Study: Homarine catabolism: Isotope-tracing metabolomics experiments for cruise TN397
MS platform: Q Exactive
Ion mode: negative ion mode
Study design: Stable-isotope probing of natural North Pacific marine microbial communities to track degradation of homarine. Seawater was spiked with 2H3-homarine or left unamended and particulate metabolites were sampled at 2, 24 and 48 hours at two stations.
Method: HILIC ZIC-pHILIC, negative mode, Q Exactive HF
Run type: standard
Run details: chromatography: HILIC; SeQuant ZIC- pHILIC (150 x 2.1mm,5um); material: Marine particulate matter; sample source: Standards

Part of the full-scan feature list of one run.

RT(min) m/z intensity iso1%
0.77 105.982 5.0e4 -
0.78 143.035 9.3e4 -
0.78 114.935 8.5e4 -
0.78 176.046 6.5e4 -
0.78 255.100 4.7e4 -
0.78 180.077 4.6e4 -
0.78 173.058 4.1e4 -
0.80 170.047 4.7e4 -
0.81 76.003 1.6e5 -
0.81 115.006 6.5e4 -
0.81 115.014 6.0e4 -
0.81 152.082 4.9e4 -
0.81 160.070 4.6e4 -
0.83 88.039 1.8e5 -
0.83 166.062 1.0e5 -
0.83 336.328 6.8e4 -
0.83 193.073 6.8e4 -
0.83 229.084 6.1e4 -
0.84 95.975 9.2e4 -
0.84 114.935 8.1e4 -
0.84 239.140 7.5e4 -
0.84 61.010 6.1e4 -
0.84 206.047 4.8e4 -
0.86 83.043 7.0e4 -
0.86 238.128 5.9e4 -
0.86 187.081 4.9e4 -
0.87 85.003 7.0e4 -
0.87 80.011 4.7e4 -
0.87 128.009 4.5e4 -
0.89 131.044 5.9e4 -
0.92 122.054 6.0e4 -
0.92 199.170 4.3e4 -
0.93 61.017 3.7e5 -
0.93 100.003 8.2e4 -
0.93 139.062 7.7e4 -
0.93 159.031 7.3e4 -
0.93 126.030 6.3e4 -
0.93 158.035 6.0e4 -
0.95 227.145 4.6e4 -
0.98 337.907 5.5e4 -
